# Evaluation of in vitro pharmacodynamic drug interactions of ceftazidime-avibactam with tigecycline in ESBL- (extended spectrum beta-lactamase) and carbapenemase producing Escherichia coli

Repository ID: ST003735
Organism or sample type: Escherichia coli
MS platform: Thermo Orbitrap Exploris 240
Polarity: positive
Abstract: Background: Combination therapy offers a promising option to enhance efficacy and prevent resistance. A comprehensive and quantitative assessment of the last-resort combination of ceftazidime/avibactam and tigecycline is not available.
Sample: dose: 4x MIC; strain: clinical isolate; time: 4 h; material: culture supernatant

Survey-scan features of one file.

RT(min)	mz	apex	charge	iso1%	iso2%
8.26	445.9630	5.3e5	-	-	-
8.27	634.8751	6.5e6	1	11	4
8.27	352.8972	6.1e6	1	4	32
8.27	556.8591	6.0e6	1	9	33
8.27	624.8462	4.9e6	1	11	34
8.27	702.8623	4.4e6	1	12	5
8.27	692.8335	3.7e6	-	-	-
8.27	770.8495	2.6e6	1	12	6
8.27	760.8208	2.5e6	1	15	35
8.27	828.8081	1.7e6	1	20	33
8.27	176.0656	1.7e6	-	-	-
8.27	838.8367	1.7e6	1	14	-
8.27	312.0403	7.1e5	-	-	-
8.27	298.0247	6.1e5	-	-	-
8.27	210.0499	6.1e5	-	-	-
8.29	160.0343	3.1e6	1	6	-
8.29	294.9386	2.5e6	1	4	-
8.29	162.0500	1.3e6	-	-	-
8.29	296.0090	1.2e6	1	9	-
8.29	194.0220	5.5e5	-	-	-
8.30	64.0156	6.2e5	-	-	-
8.30	896.7953	5.6e5	-	-	-
8.33	82.9447	5.6e6	-	-	-
8.33	478.8431	2.9e6	1	6	60
8.33	740.7633	6.4e5	-	-	-
8.33	742.7603	5.9e5	-	-	-
8.35	410.8559	4.0e6	-	-	-
8.35	412.8529	2.7e6	-	-	-
8.35	342.8684	1.9e6	-	-	-
8.35	536.8016	1.5e6	-	-	-
8.35	538.7986	1.5e6	-	-	-
8.35	344.8655	1.3e6	-	-	-
8.35	604.7888	1.2e6	-	-	-
8.35	606.7856	9.8e5	-	-	-
8.35	674.7729	8.0e5	-	-	-
8.35	672.7761	7.9e5	-	-	-
8.35	594.7602	7.8e5	-	-	-
8.35	732.7315	5.0e5	-	-	-
8.35	662.7473	5.0e5	-	-	-
8.36	400.8271	2.3e6	-	-	-
8.36	402.8242	2.3e6	-	-	-
8.36	392.7954	2.0e6	-	-	-
8.36	468.8144	1.6e6	-	-	-
8.36	460.7827	1.4e6	-	-	-
8.36	470.8114	1.4e6	-	-	-
8.36	390.7983	1.4e6	-	-	-
8.36	528.7699	1.2e6	-	-	-
8.36	445.2507	1.1e6	-	-	-
8.36	596.7571	9.0e5	-	-	-
8.36	526.7727	8.9e5	-	-	-
8.36	458.7857	8.9e5	-	-	-
8.36	518.7412	8.7e5	-	-	-
8.36	586.7283	8.3e5	-	-	-
8.36	423.2687	8.1e5	1	25	-
8.36	404.8212	8.0e5	-	-	-
8.36	334.8367	7.7e5	-	-	-
8.36	479.2348	7.0e5	-	-	-
8.36	462.7796	6.9e5	-	-	-
8.36	520.7380	6.0e5	-	-	-
8.36	457.2530	5.9e5	-	-	-
8.36	576.6996	5.9e5	-	-	-
8.36	664.7443	5.6e5	-	-	-
8.36	516.7442	5.4e5	-	-	-
8.36	530.7667	5.3e5	-	-	-
8.36	431.2350	4.9e5	-	-	-
8.38	82.9447	6.7e6	-	-	-
8.38	206.8937	2.7e6	-	-	-
8.38	208.8908	1.8e6	-	-	-
8.38	196.8649	9.6e5	-	-	-
8.38	450.7539	9.4e5	-	-	-
8.38	324.8078	9.4e5	-	-	-
8.38	198.8620	8.8e5	-	-	-
8.38	394.7925	8.7e5	-	-	-
8.38	332.8397	8.4e5	-	-	-
8.38	316.7761	8.3e5	-	-	-
8.38	440.7251	8.2e5	-	-	-
8.38	322.8108	7.7e5	-	-	-
8.38	382.7666	7.5e5	-	-	-
8.38	448.7569	6.3e5	-	-	-
8.38	508.7124	5.7e5	-	-	-
8.38	452.7509	5.7e5	-	-	-
8.38	252.1316	5.5e5	-	-	-
8.38	384.7636	5.5e5	-	-	-
8.38	266.8493	5.2e5	-	-	-
8.38	264.8523	5.0e5	-	-	-
8.40	256.8206	1.0e6	-	-	-
8.40	430.6964	9.9e5	-	-	-
8.40	314.7791	9.8e5	-	-	-
8.40	432.6934	9.4e5	-	-	-
8.40	442.7221	7.0e5	-	-	-
8.40	327.0900	6.8e5	1	15	-
8.40	312.7821	6.1e5	-	-	-
8.40	434.6904	5.4e5	-	-	-
8.40	490.6519	4.9e5	-	-	-
8.41	70.0650	3.7e6	-	-	-
8.41	305.1081	2.6e6	1	14	-
8.41	385.0487	7.6e5	-	-	-
8.41	254.8235	6.9e5	-	-	-
8.41	363.0668	6.1e5	1	14	33
8.43	122.0810	6.1e6	-	-	-
8.43	118.0861	5.2e6	-	-	-
8.43	86.0963	4.8e6	-	-	-
8.43	230.1497	3.2e6	1	12	-
8.44	242.1498	8.2e5	1	13	-
8.46	164.9203	1.5e6	-	-	-
8.47	72.0806	4.8e6	-	-	-
8.47	150.0581	3.3e6	-	-	-
8.47	435.2711	6.7e5	1	27	-
8.49	86.0963	6.1e6	-	-	-
8.49	313.1244	1.1e6	1	10	-
8.49	263.0977	1.1e6	1	10	-
8.49	352.1535	5.0e5	-	-	-
8.49	319.1713	4.9e5	-	-	-
8.50	261.0456	9.4e5	-	-	-
8.50	320.1190	8.6e5	1	17	-
8.50	297.1894	8.2e5	-	-	-
8.50	142.9384	7.5e5	-	-	-
8.52	219.0715	7.8e5	-	-	-
8.52	401.1769	7.2e5	1	21	-
8.54	298.1371	2.7e6	1	11	-
8.54	379.1950	2.1e6	1	18	-
8.54	129.1021	6.4e5	-	-	-
8.54	501.2664	5.6e5	1	28	-
8.55	150.0582	3.7e6	-	-	-
8.55	276.1552	3.1e6	1	11	-
8.55	403.1756	1.1e6	1	17	-
8.55	173.1283	1.1e6	1	9	-
8.55	201.1233	1.1e6	1	11	-
8.55	344.1814	9.1e5	1	14	-
8.57	243.1338	6.5e6	1	11	-
8.57	118.0861	6.5e6	-	-	-
8.57	351.1661	8.5e5	1	15	-
8.57	364.1977	5.6e5	1	21	-
8.57	194.1022	5.5e5	-	-	-
8.61	120.0806	1.7e6	-	-	-
8.63	289.0905	1.1e6	1	11	-
8.63	317.1817	6.8e5	1	19	-
8.63	325.1479	5.0e5	-	-	-
8.64	295.1286	6.6e6	1	16	-
8.64	283.1262	3.4e6	-	-	-
8.64	317.1105	1.0e6	1	18	-
8.64	458.3334	7.9e5	1	23	-
8.64	610.3188	5.9e5	-	-	-
8.66	175.1076	2.5e6	-	-	-
8.66	414.1982	1.3e6	1	22	-
8.66	209.0895	7.8e5	-	-	-
8.66	424.2077	6.3e5	1	20	-
8.66	547.1061	6.0e5	1	25	-
8.66	703.3376	5.3e5	1	26	-
8.66	436.1801	5.3e5	1	17	-
8.66	197.1284	5.0e5	-	-	-
8.67	275.2075	3.4e6	-	-	-
8.67	133.1051	8.6e5	-	-	-
8.69	459.2559	7.3e5	-	-	-
8.70	401.2870	3.9e6	1	19	3
8.72	269.1682	1.3e6	-	-	-
8.72	269.1504	9.1e5	-	-	-
8.72	559.2961	6.3e5	1	24	-
8.75	150.0582	4.4e6	-	-	-
8.75	237.0903	3.9e6	1	10	-
8.75	270.1579	2.4e6	1	6	5
8.75	90.0548	1.8e6	-	-	-
8.75	445.2292	8.0e5	1	29	-
8.75	447.2447	6.4e5	1	24	-
8.75	223.1553	6.2e5	-	-	-
8.75	521.2330	5.2e5	1	28	-
8.77	72.0807	6.3e6	-	-	-
8.77	133.0316	1.1e6	-	-	-
8.77	226.1549	6.1e5	-	-	-
8.77	499.2510	5.7e5	-	-	-
8.77	110.0703	5.6e5	-	-	-
8.77	216.1421	5.5e5	-	-	-
8.78	336.1916	1.3e6	1	22	-
8.78	167.0895	7.2e5	-	-	-
8.78	227.6548	5.6e5	-	-	-
8.80	364.1614	2.1e6	1	17	-
8.80	116.0720	1.2e6	-	-	-
8.80	276.1373	9.0e5	1	12	-
8.80	120.0654	8.9e5	-	-	-
8.80	100.0756	6.8e5	-	-	-
8.80	391.2373	6.6e5	-	-	-
8.81	268.1268	1.0e6	1	16	-
8.81	346.1970	8.5e5	1	19	-
8.81	282.1422	8.1e5	1	13	-
8.81	246.1446	7.2e5	-	-	-
8.83	366.1633	3.2e6	1	16	-
8.83	260.1604	3.0e6	1	12	-
8.83	424.2077	9.5e5	1	16	-
8.83	86.0599	9.5e5	-	-	-
8.85	269.1107	1.5e6	-	-	-
8.85	415.1622	1.3e6	-	-	-
8.85	145.0970	9.4e5	-	-	-
8.86	393.1802	2.7e6	1	14	-
8.86	197.0896	1.3e6	-	-	-
8.86	285.1668	1.3e6	1	15	-
8.86	216.1341	8.9e5	-	-	-
8.86	201.1233	7.3e5	-	-	-
8.86	431.2499	6.0e5	1	25	-
8.86	112.0756	5.1e5	-	-	-
8.88	263.1388	1.0e6	-	-	-
8.88	245.1376	7.9e5	-	-	-
8.89	289.1868	1.1e6	1	17	-
8.89	272.1603	9.3e5	1	19	-
8.89	410.1919	8.6e5	-	-	-
8.89	133.1051	7.9e5	-	-	-
8.89	558.2876	6.8e5	-	-	-
8.89	651.3565	5.7e5	1	32	-
8.91	227.1000	1.2e6	-	-	-
8.91	317.1817	1.1e6	-	-	-
8.91	159.1127	8.3e5	-	-	-
8.91	233.1495	5.9e5	-	-	-
8.92	118.0862	6.1e6	-	-	-
8.92	148.0603	1.0e6	-	-	-
8.92	541.3451	7.9e5	-	-	-
8.92	94.0619	5.2e5	-	-	-
8.94	521.2813	4.0e6	1	20	-
8.94	253.1181	2.7e6	1	20	-
8.94	559.3807	2.4e6	-	-	-
8.94	332.1814	2.4e6	1	19	-
8.94	543.2633	1.7e6	1	24	-
8.94	592.3182	1.0e6	-	-	-
8.94	354.1633	9.9e5	-	-	-
8.94	511.2370	9.7e5	1	31	-
8.94	299.1002	8.6e5	-	-	-
8.94	360.2620	7.7e5	-	-	-
8.94	565.2451	6.8e5	-	-	-
8.94	359.2502	5.4e5	-	-	-
8.95	176.0916	1.3e6	-	-	-
8.95	250.1444	1.0e6	-	-	-
8.95	329.1816	6.9e5	-	-	-
8.97	251.1407	3.5e6	-	-	-
8.97	488.2863	2.8e6	1	29	-
8.99	443.2245	1.4e6	-	-	-
8.99	560.3840	1.0e6	-	-	-
8.99	519.2293	9.2e5	-	-	-
8.99	281.1130	6.8e5	-	-	-
9.00	373.2807	1.4e6	-	-	-
9.00	393.2494	9.0e5	-	-	-
9.00	426.2457	7.8e5	-	-	-
9.00	403.2288	5.4e5	-	-	-
9.02	87.0439	1.4e6	-	-	-
9.02	261.0902	1.0e6	-	-	-
9.02	144.0630	8.4e5	-	-	-
9.02	296.0662	5.8e5	-	-	-
9.03	74.0599	1.7e6	-	-	-
9.03	228.4159	1.3e6	-	-	-
9.03	291.0972	7.4e5	-	-	-
9.03	228.1705	6.4e5	-	-	-
9.05	122.0995	5.0e6	-	-	-
9.05	489.2550	3.7e6	1	22	-
9.05	122.0861	2.8e6	-	-	-
9.05	334.1395	1.4e6	-	-	-
9.05	339.1662	1.2e6	-	-	-
9.05	717.5218	8.7e5	-	-	-
9.06	122.1010	2.3e6	-	-	-
9.06	521.2810	1.8e6	-	-	-
9.06	575.3026	1.5e6	-	-	-
9.06	228.4185	1.1e6	-	-	-
9.06	539.2818	5.4e5	-	-	-
9.08	315.1660	6.6e6	1	21	-
9.08	344.1813	4.9e6	1	23	-
9.08	129.0656	4.0e6	-	-	-
9.08	337.1479	3.1e6	-	-	-
9.08	244.1291	1.2e6	-	-	-
9.08	421.2557	8.2e5	-	-	-
9.08	442.2291	8.0e5	-	-	-
9.09	122.0743	1.8e6	-	-	-
9.09	122.0871	1.6e6	-	-	-
9.09	384.1737	1.3e6	-	-	-
9.09	104.0733	8.4e5	-	-	-
9.09	330.1058	5.5e5	-	-	-
9.11	148.0774	7.0e5	-	-	-
9.11	531.2767	6.0e5	-	-	-
9.12	122.0633	2.0e6	-	-	-
9.12	308.1238	1.8e6	-	-	-
9.12	363.1953	1.3e6	-	-	-
9.12	556.2716	5.7e5	-	-	-
9.12	495.2170	5.3e5	-	-	-
9.12	87.0996	4.9e5	-	-	-
9.14	332.3309	1.4e6	1	31	-
9.14	473.2350	1.1e6	-	-	-
9.14	124.0787	9.7e5	-	-	-
9.14	505.2320	6.3e5	-	-	-
9.14	364.1535	5.0e5	-	-	-
9.16	301.1503	2.0e6	-	-	-
9.16	596.3030	5.8e5	1	31	-
9.17	132.0654	5.8e6	-	-	-
9.17	424.2076	2.5e6	1	27	-
9.19	176.1028	3.1e6	-	-	-
9.19	134.0810	2.0e6	-	-	-
9.19	217.1292	1.6e6	1	13	-
9.19	283.1397	1.1e6	-	-	-
9.20	521.2813	3.9e6	1	26	-
9.20	359.1922	1.4e6	1	16	-
9.20	86.0599	1.1e6	-	-	-
9.20	262.1417	9.8e5	-	-	-
9.20	148.0603	9.6e5	-	-	-
9.20	622.3284	7.3e5	1	28	-
9.20	543.2639	7.2e5	-	-	-
9.20	98.0599	5.6e5	-	-	-
9.20	428.2138	5.5e5	-	-	-
9.20	605.3132	5.4e5	-	-	-
9.20	104.0693	5.2e5	-	-	-
9.22	362.1919	6.5e6	-	-	-
9.22	368.2289	1.9e6	1	20	-
9.22	287.1033	8.7e5	-	-	-
9.22	306.1656	7.4e5	-	-	-
9.22	189.0869	6.1e5	-	-	-
9.23	345.1767	2.4e6	1	15	-
9.23	414.1980	8.7e5	-	-	-
9.23	367.1586	6.4e5	-	-	-
9.25	357.1766	5.6e6	1	16	-
9.25	176.1028	3.7e6	1	6	-
9.25	475.2394	3.5e6	1	21	-
9.25	322.1428	2.0e6	1	15	-
9.26	118.0861	6.1e6	-	-	-
9.26	283.1276	5.2e6	1	13	-
9.26	589.3659	2.5e6	1	29	6
9.26	334.1394	1.9e6	1	20	-
9.26	271.1511	7.7e5	-	-	-
9.26	74.0599	7.6e5	-	-	-
9.26	474.2553	7.1e5	1	25	-
9.28	120.0807	1.7e6	-	-	-
9.28	318.1657	1.6e6	1	21	-
9.28	345.1878	1.2e6	-	-	-
9.28	133.1051	8.7e5	-	-	-
9.28	455.2245	8.1e5	1	19	-
9.28	287.1170	5.7e5	-	-	-
9.29	502.3342	4.8e6	1	23	4
9.29	72.0806	4.4e6	-	-	-
9.29	239.1025	1.5e6	1	14	-
9.31	403.1756	3.1e6	1	15	5
9.33	398.2395	6.8e5	-	-	-
9.33	146.0810	5.9e5	-	-	-
9.34	332.1813	1.9e6	1	13	-
9.34	460.3126	1.5e6	1	21	-
9.36	388.1511	2.0e6	1	21	-
9.36	383.2035	9.9e5	1	24	-
9.36	724.3728	9.0e5	1	43	-
9.37	182.0922	4.7e6	1	9	-
9.37	199.1076	1.9e6	1	10	-
9.37	444.3178	1.6e6	1	22	-
9.37	581.2957	5.9e5	1	48	-
9.39	487.2506	1.1e6	1	22	-
9.39	289.0904	7.5e5	1	20	-
9.40	86.0963	6.2e6	-	-	-
9.40	685.3506	5.5e5	-	-	-
9.40	482.2354	5.3e5	-	-	-
9.40	421.1749	5.2e5	-	-	-
9.42	249.0981	1.4e6	1	12	-
9.42	439.1932	4.9e5	-	-	-
9.43	386.2032	1.4e6	1	18	-
9.43	198.1236	6.5e5	-	-	-
9.43	408.1852	5.1e5	-	-	-
9.45	265.1293	2.3e6	1	15	-
9.45	287.1479	8.4e5	-	-	-
9.45	303.1449	6.8e5	-	-	-
9.46	393.2494	3.6e6	1	24	-
9.46	456.3177	9.8e5	1	26	-
9.46	325.1503	6.6e5	1	20	-
9.48	279.1449	4.4e6	1	15	-
9.48	72.0806	4.3e6	-	-	-
9.48	123.0844	4.1e6	-	-	-
9.48	120.0654	1.9e6	1	7	-
9.48	467.2610	8.0e5	1	30	-
9.50	118.0861	5.9e6	-	-	-
9.50	304.1501	1.5e6	1	16	-
9.50	487.2396	8.2e5	1	23	-
9.50	74.0599	7.2e5	-	-	-
9.50	476.2824	6.7e5	-	-	-
9.50	811.3933	5.7e5	1	39	-
9.50	174.0890	4.9e5	-	-	-
9.51	345.1767	2.8e6	1	19	-
9.53	183.1127	1.5e6	-	-	-
9.53	167.0895	7.3e5	-	-	-
9.53	269.1106	6.6e5	-	-	-
9.54	86.0963	6.4e6	-	-	-
9.54	123.0843	3.2e6	-	-	-
9.54	440.2250	1.8e6	1	17	-
9.54	222.0760	1.0e6	-	-	-
9.54	375.1695	6.0e5	-	-	-
9.56	261.0902	4.1e6	1	10	4
9.56	100.0756	7.5e5	-	-	-
9.57	118.0862	5.8e6	-	-	-
9.57	475.2395	2.0e6	-	-	-
9.57	431.2134	1.5e6	1	22	-
9.57	642.3083	1.1e6	1	27	-
9.57	315.1772	9.0e5	-	-	-
9.59	244.1291	5.4e6	1	10	-
9.59	465.2011	4.6e6	1	19	4
9.59	449.2141	3.3e6	1	20	4
9.59	558.2875	2.7e6	1	27	6
9.59	373.2556	2.5e6	1	18	-
9.59	302.1821	1.8e6	1	12	-
9.59	553.8008	1.7e6	2	58	-
9.59	506.2968	1.1e6	1	28	-
9.59	487.2031	1.0e6	1	19	-
9.59	495.2558	8.8e5	1	24	-
9.59	276.1552	6.6e5	-	-	-
9.59	315.0677	5.9e5	-	-	-
